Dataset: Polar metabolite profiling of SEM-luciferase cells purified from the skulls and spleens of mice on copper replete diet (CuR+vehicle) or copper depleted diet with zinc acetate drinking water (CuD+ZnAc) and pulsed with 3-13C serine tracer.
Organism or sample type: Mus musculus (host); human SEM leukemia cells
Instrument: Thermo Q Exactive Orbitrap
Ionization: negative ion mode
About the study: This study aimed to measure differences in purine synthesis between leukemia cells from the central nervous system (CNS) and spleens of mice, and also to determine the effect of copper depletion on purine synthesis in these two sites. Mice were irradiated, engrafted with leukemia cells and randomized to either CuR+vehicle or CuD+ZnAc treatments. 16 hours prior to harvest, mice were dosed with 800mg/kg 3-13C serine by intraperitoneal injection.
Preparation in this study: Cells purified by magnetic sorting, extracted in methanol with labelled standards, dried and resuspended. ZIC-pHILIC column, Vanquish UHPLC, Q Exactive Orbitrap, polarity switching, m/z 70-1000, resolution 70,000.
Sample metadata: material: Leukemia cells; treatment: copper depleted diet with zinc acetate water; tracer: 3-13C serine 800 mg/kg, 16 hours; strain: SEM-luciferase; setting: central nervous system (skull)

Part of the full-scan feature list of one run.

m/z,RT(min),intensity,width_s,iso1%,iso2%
794.557,2.43,3.3e5,5,-,-
98.967,2.43,3.3e5,18,-,-
71.889,2.43,2.9e5,25,-,-
96.960,2.43,2.7e5,12,-,-
106.041,2.45,3.5e6,6,-,-
209.003,2.45,2.4e6,6,-,-
151.040,2.45,1.1e6,13,-,-
145.052,2.45,1.0e6,6,-,-
383.058,2.45,8.5e5,5,-,-
134.036,2.45,7.0e5,5,-,-
159.068,2.45,6.0e5,7,-,-
131.072,2.45,4.6e5,14,-,-
175.063,2.45,4.6e5,6,-,-
122.003,2.45,4.5e5,20,-,-
118.030,2.45,4.5e5,21,-,-
220.065,2.45,3.9e5,14,-,-
414.946,2.45,3.3e5,12,-,-
232.925,2.45,2.9e5,9,-,-
119.025,2.45,2.8e5,9,-,-
507.983,2.45,2.8e5,13,-,-
539.158,2.45,2.5e5,16,-,-
426.999,2.45,2.3e5,10,-,-
172.992,2.45,2.1e5,7,-,-
261.937,2.47,2.8e6,14,-,-
147.057,2.47,7.5e5,9,-,-
290.991,2.47,4.1e5,21,-,-
177.031,2.47,3.6e5,14,-,-
352.982,2.47,2.5e5,15,-,-
126.012,2.49,3.3e6,13,-,-
425.005,2.49,7.2e5,14,-,-
71.890,2.49,5.1e5,25,-,-
316.012,2.49,4.9e5,18,-,-
185.155,2.49,2.9e5,8,-,-
138.990,2.49,2.9e5,24,-,-
299.150,2.49,2.6e5,17,-,-
101.061,2.51,1.4e6,20,-,-
468.954,2.51,1.1e6,26,-,-
415.009,2.51,7.1e5,16,-,-
133.017,2.51,6.2e5,14,-,-
548.966,2.51,4.5e5,16,-,-
348.979,2.51,3.9e5,25,-,-
426.954,2.51,3.3e5,12,-,-
213.186,2.51,3.1e5,15,-,-
84.009,2.51,2.3e5,10,-,-
158.082,2.51,2.2e5,8,-,-
219.176,2.51,2.0e5,12,-,-
413.943,2.52,1.5e6,24,-,-
128.009,2.52,1.0e6,13,-,-
310.003,2.52,9.2e5,10,-,-
137.998,2.52,5.2e5,30,-,-
222.973,2.52,3.9e5,14,-,-
86.025,2.52,3.3e5,12,-,-
150.990,2.54,3.5e6,41,-,-
190.055,2.54,2.2e6,15,11,-
178.985,2.54,1.7e6,36,-,-
179.989,2.54,1.5e6,37,-,-
224.987,2.54,7.3e5,30,-,-
180.999,2.54,5.0e5,12,-,-
188.093,2.54,4.3e5,16,-,-
192.999,2.54,3.9e5,20,-,-
185.118,2.54,2.5e5,13,-,-
91.022,2.56,2.4e6,10,-,-
225.982,2.56,4.8e5,14,-,-
174.997,2.56,4.0e5,18,-,-
384.964,2.58,6.1e5,14,-,-
149.001,2.58,5.9e5,20,-,-
322.908,2.58,4.0e5,17,-,-
148.987,2.58,3.7e5,9,-,-
140.978,2.58,2.3e5,8,-,-
194.005,2.58,2.1e5,7,-,-
209.003,2.60,3.1e6,8,-,-
166.985,2.60,2.2e6,43,-,-
138.002,2.60,1.9e6,5,16,-
171.067,2.60,1.0e6,6,-,-
186.114,2.60,8.7e5,17,-,-
223.980,2.60,6.0e5,22,-,-
457.055,2.60,4.0e5,13,-,-
284.957,2.60,3.9e5,18,-,-
178.051,2.60,3.9e5,13,-,-
738.511,2.60,2.7e5,7,-,-
179.992,2.62,1.6e6,44,-,-
368.967,2.62,1.1e6,16,-,-
533.993,2.62,8.0e5,17,-,-
115.040,2.62,7.1e5,21,-,-
96.978,2.62,6.3e5,17,-,-
306.967,2.62,4.3e5,32,-,-
204.914,2.62,3.2e5,10,-,-
222.015,2.62,2.9e5,23,-,-
173.018,2.64,5.2e5,16,-,-
149.028,2.64,4.3e5,8,-,-
83.014,2.66,3.1e6,9,-,-
313.174,2.66,3.9e5,12,-,-
224.978,2.68,3.2e6,36,-,-
178.986,2.68,1.6e6,15,-,-
399.944,2.68,5.8e5,14,-,-
336.020,2.68,4.8e5,10,-,-
178.927,2.68,4.7e5,26,-,-
176.039,2.68,4.5e5,7,-,-
196.007,2.68,4.3e5,32,-,-
113.025,2.68,4.0e5,13,-,-
